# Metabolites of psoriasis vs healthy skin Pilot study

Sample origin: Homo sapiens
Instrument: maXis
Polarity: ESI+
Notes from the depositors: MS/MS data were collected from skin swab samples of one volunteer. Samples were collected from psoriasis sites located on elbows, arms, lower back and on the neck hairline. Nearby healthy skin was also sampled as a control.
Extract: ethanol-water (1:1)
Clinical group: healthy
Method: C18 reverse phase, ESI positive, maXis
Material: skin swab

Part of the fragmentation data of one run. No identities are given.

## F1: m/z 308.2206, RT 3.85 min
> 155.1059: 100
> 95.0513: 97
> 205.1294: 96
> 99.0443: 95
> 194.0564: 94
> 117.0928: 86
> 169.1201: 83
> 167.1098: 80
> 273.1739: 80
> 235.0891: 79
> 221.1205: 78
> 171.0984: 76
> 137.0603: 75
> 163.0739: 73
> 275.1555: 73
> 108.0771: 71
> 179.0070: 69
> 162.1309: 67
> 211.1752: 66
> 290.1378: 65
> 220.0664: 64
> 209.1176: 61

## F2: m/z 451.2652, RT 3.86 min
> 451.2631: 100
> 449.2476: 50
> 449.2091: 29
> 435.2732: 26
> 254.1101: 25
> 157.0830: 22
> 431.2324: 22
> 233.0872: 22
> 137.1325: 21
> 217.1406: 21
> 288.1596: 21
> 433.2489: 21
> 109.0637: 21
> 367.2398: 20
> 165.0933: 20
> 263.0703: 20
> 140.0814: 19
> 177.1315: 19
> 246.1403: 19
> 369.1624: 19
> 111.0464: 19
> 165.0754: 18

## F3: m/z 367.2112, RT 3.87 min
> 367.2100: 100
> 365.1916: 81
> 249.1467: 56
> 197.1230: 43
> 193.1216: 42
> 349.2030: 38
> 321.1315: 38
> 109.0652: 37
> 334.1461: 37
> 347.1969: 36
> 365.3946: 35
> 99.0779: 34
> 123.0413: 33
> 165.0908: 33
> 293.2677: 33
> 303.1161: 33
> 331.2032: 31
> 351.2387: 31
> 117.0928: 31
> 142.0933: 31
> 85.1024: 30
> 255.1062: 30

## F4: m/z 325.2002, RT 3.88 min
> 291.1899: 100
> 303.6702: 96
> 245.2367: 83
> 111.0485: 81
> 235.1258: 81
> 155.1085: 79
> 109.1026: 78
> 145.1002: 78
> 209.1608: 78
> 74.9562: 77
> 303.3100: 76
> 151.0795: 73
> 179.1082: 72
> 83.0191: 71
> 233.1607: 71
> 225.1412: 70
> 310.1583: 69
> 309.1665: 67
> 96.0910: 66
> 117.0907: 65
> 289.1730: 65
> 86.0978: 64

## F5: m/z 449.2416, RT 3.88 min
> 245.1313: 100
> 431.2212: 88
> 413.2188: 74
> 447.2372: 60
> 263.1492: 53
> 149.0922: 51
> 153.0931: 50
> 127.0829: 48
> 411.1953: 48
> 227.1223: 47
> 430.9830: 47
> 246.1341: 46
> 433.2646: 45
> 223.1293: 45
> 326.2603: 45
> 394.2493: 45
> 447.2665: 45
> 231.1223: 42
> 286.1956: 42
> 136.1264: 42
> 169.0840: 42
> 187.1052: 42

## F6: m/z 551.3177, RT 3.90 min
> 551.3182: 100
> 549.3046: 39
> 535.3163: 20
> 526.9886: 19
> 219.1209: 19
> 383.0217: 18
> 273.1183: 17
> 372.2169: 17
> 111.0849: 16
> 259.0075: 16
> 125.1007: 16
> 333.1693: 15
> 295.1124: 15
> 221.0733: 15
> 437.6906: 15
> 171.1012: 14
> 303.1194: 14
> 211.0945: 14
> 531.9926: 14
> 540.5414: 14
> 377.1230: 14
> 133.9687: 13

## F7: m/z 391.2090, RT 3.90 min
> 391.2080: 100
> 275.1359: 29
> 292.2405: 26
> 328.1375: 23
> 389.1920: 23
> 189.1174: 23
> 179.1082: 22
> 227.1203: 22
> 231.1344: 22
> 249.0903: 21
> 217.0775: 20
> 309.2068: 20
> 202.0575: 20
> 319.1859: 20
> 372.1884: 20
> 161.0949: 20
> 149.0219: 19
> 131.0806: 19
> 291.1303: 19
> 331.9404: 19
> 137.0618: 19
> 251.1257: 19

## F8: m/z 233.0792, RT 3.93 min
> 233.0809: 100
> 173.0857: 79
> 219.1061: 50
> 202.0970: 49
> 123.0391: 44
> 201.0865: 43
> 122.1542: 40
> 218.1478: 39
> 197.1160: 38
> 200.0477: 38
> 151.0767: 37
> 217.0979: 37
> 197.0811: 36
> 83.0843: 35
> 187.0970: 34
> 197.0114: 34
> 200.1348: 31
> 187.0780: 30
> 205.0070: 30
> 215.1269: 28
> 217.1302: 28
> 147.9535: 18

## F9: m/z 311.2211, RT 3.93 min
> 311.2251: 100
> 211.1709: 79
> 275.1987: 71
> 201.1232: 67
> 193.1609: 65
> 107.0873: 57
> 212.1686: 50
> 191.1045: 49
> 165.1225: 40
> 175.1516: 40
> 121.1034: 39
> 238.1532: 38
> 212.1857: 37
> 291.1906: 37
> 295.1911: 36
> 103.0407: 36
> 164.0400: 35
> 85.0657: 35
> 209.1118: 35
> 83.0499: 34
> 129.0852: 34
> 165.0940: 34

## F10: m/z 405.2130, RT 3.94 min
> 388.2072: 100
> 387.2031: 99
> 231.1244: 97
> 403.1564: 73
> 403.2003: 70
> 245.1404: 66
> 213.1127: 64
> 154.1048: 60
> 219.1090: 60
> 218.0979: 52
> 165.0958: 51
> 109.0651: 50
> 210.0933: 50
> 173.0726: 49
> 389.2403: 45
> 133.0681: 44
> 217.1103: 43
> 261.2132: 43
> 95.0881: 42
> 180.0992: 42
> 153.0898: 41
> 227.1471: 41

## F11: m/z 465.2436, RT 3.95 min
> 463.2324: 100
> 429.2131: 49
> 349.1619: 46
> 411.2035: 42
> 192.0704: 38
> 267.1260: 38
> 411.2355: 37
> 171.1062: 35
> 139.0792: 34
> 189.1185: 34
> 385.1292: 33
> 335.1278: 33
> 326.1776: 32
> 394.2412: 32
> 153.0629: 31
> 431.1438: 31
> 411.2798: 31
> 188.0853: 30
> 201.1232: 30
> 252.1649: 30
> 421.2451: 30
> 463.1926: 30

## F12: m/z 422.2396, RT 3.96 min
> 387.1971: 100
> 245.1374: 42
> 171.0999: 39
> 227.1319: 36
> 247.1050: 31
> 169.0892: 30
> 261.1169: 27
> 385.2607: 27
> 95.0494: 26
> 109.0714: 26
> 257.1424: 25
> 313.1132: 25
> 217.1093: 25
> 243.1184: 25
> 235.1319: 24
> 378.2472: 24
> 226.1147: 24
> 99.0463: 23
> 157.0814: 23
> 246.1372: 23
> 123.0788: 23
> 190.1165: 22

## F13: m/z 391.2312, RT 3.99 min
> 373.2225: 100
> 125.0954: 69
> 389.1884: 69
> 217.1417: 66
> 231.1230: 64
> 355.2141: 52
> 175.1212: 51
> 303.1646: 46
> 189.1146: 44
> 233.0788: 43
> 218.1479: 42
> 157.0832: 42
> 291.1540: 38
> 227.1266: 37
> 319.1893: 37
> 353.2348: 36
> 359.2231: 36
> 167.0378: 36
> 197.2179: 34
> 171.0985: 33
> 273.1806: 33
> 126.0631: 31

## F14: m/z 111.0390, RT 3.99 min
> 87.0037: 100
> 99.0146: 94
> 79.0219: 43

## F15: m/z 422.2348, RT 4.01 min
> 227.1265: 100
> 387.2015: 97
> 199.0936: 83
> 388.2038: 63
> 243.1198: 57
> 99.0957: 50
> 171.1427: 48
> 372.1172: 47
> 370.1945: 46
> 420.2127: 46
> 151.0844: 45
> 208.9826: 43
> 276.2218: 43
> 167.0660: 43
> 181.0904: 43
> 330.1968: 41
> 353.2050: 41
> 296.1343: 41
> 403.2306: 41
> 92.0537: 40
> 245.1376: 40
> 320.6828: 40

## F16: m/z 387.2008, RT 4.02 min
> 387.1980: 100
> 284.1143: 59
> 189.0682: 57
> 167.1046: 52
> 181.0503: 52
> 184.0666: 52
> 335.2262: 50
> 167.0709: 48
> 171.1037: 48
> 250.0607: 48
> 292.1725: 48
> 221.0969: 47
> 269.1737: 45
> 369.1625: 45
> 113.0582: 44
> 241.1693: 44
> 305.0813: 44
> 367.2171: 44
> 127.0762: 43
> 283.1468: 43
> 319.1645: 43
> 351.2188: 43

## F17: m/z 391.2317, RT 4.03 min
> 373.2226: 100
> 245.1404: 56
> 374.2221: 52
> 231.1235: 43
> 355.2197: 37
> 203.1290: 35
> 246.1409: 29
> 262.1201: 29
> 217.1436: 27
> 149.0290: 18
> 81.0761: 17
> 248.1247: 17
> 189.1165: 17
> 85.0620: 17
> 381.7035: 17
> 121.0646: 16
> 175.0974: 16
> 125.0998: 16
> 235.1714: 16
> 139.0789: 15
> 157.0887: 15
> 214.1175: 15

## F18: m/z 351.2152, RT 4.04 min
> 333.2080: 100
> 351.2188: 90
> 249.8059: 72
> 184.0044: 66
> 193.0807: 65
> 349.2045: 64
> 296.1478: 62
> 99.0818: 61
> 100.0797: 58
> 205.1179: 58
> 335.2191: 54
> 165.0958: 53
> 165.1290: 53
> 223.0995: 53
> 251.1714: 53
> 191.1402: 52
> 171.1426: 50
> 272.1267: 50
> 279.1798: 50
> 127.0806: 49
> 333.1762: 48
> 121.0624: 47

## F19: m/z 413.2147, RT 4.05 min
> 413.2126: 100
> 85.0309: 20
> 211.1434: 18
> 161.0948: 17
> 193.1215: 17
> 256.9511: 16
> 169.1150: 16
> 259.1162: 16
> 133.0979: 16
> 129.0717: 15
> 179.1108: 15
> 273.1082: 15
> 289.1796: 15
> 155.1052: 15
> 107.0873: 14
> 158.0962: 14
> 183.1534: 14
> 153.0873: 14
> 197.1257: 14
> 361.2227: 14
> 366.1701: 14
> 165.0882: 13

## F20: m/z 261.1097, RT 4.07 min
> 261.1115: 100
> 227.1788: 12
> 179.1428: 10
> 201.1712: 9
> 111.1345: 9
> 133.1026: 9
> 193.0857: 9
> 225.1204: 9
> 248.1093: 8
> 175.1002: 8
> 207.1380: 8
> 245.1497: 8
> 244.8945: 8
> 119.0837: 7
> 133.0636: 7
> 199.1350: 7
> 202.1593: 7
> 99.0424: 7
> 241.1046: 7
> 143.1165: 6
> 147.1157: 6
> 217.0805: 6

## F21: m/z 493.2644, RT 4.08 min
> 475.2567: 100
> 251.1185: 82
> 121.0998: 74
> 245.1434: 69
> 328.1483: 66
> 491.2628: 63
> 336.1989: 61
> 447.1237: 58
> 211.0771: 56
> 228.2332: 55
> 335.1811: 55
> 283.0934: 52
> 493.2700: 52
> 474.3058: 51
> 281.1634: 50
> 284.1077: 50
> 375.1299: 50
> 123.0480: 50
> 395.1459: 50
> 167.1123: 49
> 196.0723: 49
> 233.1183: 49

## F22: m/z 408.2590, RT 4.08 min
> 203.0733: 100
> 194.0953: 98
> 197.1119: 73
> 245.1411: 72
> 208.0726: 71
> 285.1844: 71
> 190.1303: 69
> 373.0843: 66
> 125.0609: 64
> 157.1055: 64
> 165.0857: 64
> 175.1107: 62
> 266.0194: 62
> 227.1340: 61
> 345.2366: 61
> 391.2219: 61
> 392.2744: 60
> 221.1177: 58
> 359.2458: 58
> 369.1016: 58
> 364.2139: 56
> 123.0789: 55

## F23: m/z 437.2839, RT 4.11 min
> 435.2694: 100
> 437.2834: 91
> 435.2318: 87
> 419.2444: 40
> 319.1468: 37
> 151.0747: 32
> 401.2567: 32
> 237.1543: 30
> 291.2015: 27
> 113.0941: 27
> 217.1273: 27
> 325.1625: 26
> 285.1037: 26
> 293.2132: 26
> 163.0385: 24
> 219.0944: 24
> 306.1279: 24
> 267.1814: 23
> 417.1554: 23
> 125.0985: 23
> 315.1886: 23
> 421.2198: 23

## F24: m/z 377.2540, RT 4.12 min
> 217.1466: 100
> 359.2448: 79
> 266.1814: 54
> 161.1024: 50
> 221.1234: 50
> 97.1012: 47
> 153.0972: 47
> 254.1133: 45
> 307.1895: 45
> 249.1090: 44
> 313.1096: 43
> 125.0967: 42
> 235.1075: 42
> 155.1084: 41
> 361.2575: 41
> 195.1352: 39
> 295.1737: 38
> 191.1375: 37
> 149.0995: 36
> 167.1019: 36
> 207.0643: 34
> 341.2226: 34

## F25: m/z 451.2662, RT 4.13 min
> 451.2664: 100
> 449.2480: 56
> 135.0777: 27
> 261.1104: 25
> 124.0843: 24
> 433.2450: 24
> 123.0501: 23
> 131.0828: 23
> 209.1176: 23
> 189.0927: 23
> 245.1296: 23
> 418.1784: 23
> 210.0904: 22
> 123.9825: 22
> 311.1941: 22
> 251.1621: 22
> 431.2595: 22
> 151.1137: 21
> 187.0970: 21
> 336.1075: 21
> 369.0937: 21
> 374.0446: 21

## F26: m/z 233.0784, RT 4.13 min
> 160.0619: 100
> 202.0857: 93
> 223.0907: 91
> 179.0735: 90
> 212.0862: 88
> 163.1069: 81
> 173.0464: 79
> 217.1038: 57
> 202.1168: 54
> 151.0697: 35

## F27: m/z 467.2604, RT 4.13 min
> 467.2590: 100
> 465.2443: 74
> 309.1648: 52
> 285.1150: 41
> 431.2614: 39
> 295.0952: 38
> 191.1073: 36
> 183.0996: 36
> 319.1750: 35
> 449.2881: 35
> 231.0937: 34
> 125.0984: 33
> 432.2632: 33
> 95.9625: 32
> 187.0779: 32
> 216.9837: 32
> 153.0923: 32
> 165.0922: 32
> 249.2220: 32
> 265.1426: 32
> 413.2462: 32
> 261.1650: 31

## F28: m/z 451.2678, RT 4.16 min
> 451.2633: 100
> 413.2617: 26
> 209.0793: 26
> 393.2234: 24
> 431.2528: 23
> 449.2065: 22
> 449.2520: 20
> 259.1545: 20
> 415.2242: 19
> 335.1843: 19
> 414.2565: 18
> 132.0907: 17
> 243.0499: 17
> 390.1979: 17
> 426.7343: 17
> 267.1065: 17
> 335.2622: 16
> 217.1448: 16
> 149.0970: 16
> 447.9981: 16
> 435.2234: 16
> 183.0998: 15

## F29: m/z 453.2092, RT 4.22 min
> 453.2081: 100
> 451.2650: 50
> 293.1415: 17
> 335.1841: 17
> 236.0960: 14
> 102.0663: 13
> 179.0655: 13
> 183.0807: 13
> 125.0939: 13
> 157.1054: 13
> 126.0942: 13
> 209.0543: 12
> 434.2120: 12
> 175.1158: 12
> 227.1111: 12
> 315.1843: 12
> 163.1094: 12
> 282.1172: 12
> 107.0832: 11
> 217.1125: 11
> 274.1868: 11
> 349.1255: 11

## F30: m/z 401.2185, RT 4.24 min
> 401.2176: 100
> 213.1120: 35
> 125.0953: 31
> 214.1147: 30
> 225.0845: 27
> 123.1119: 24
> 325.2074: 24
> 99.0482: 24
> 221.1116: 22
> 387.2427: 22
> 266.1003: 22
> 201.0471: 21
> 385.2307: 21
> 107.0442: 21
> 109.0672: 21
> 189.1166: 20
> 357.2251: 19
> 153.0923: 19
> 183.1387: 19
> 91.0873: 18
> 149.0558: 18
> 183.0996: 18
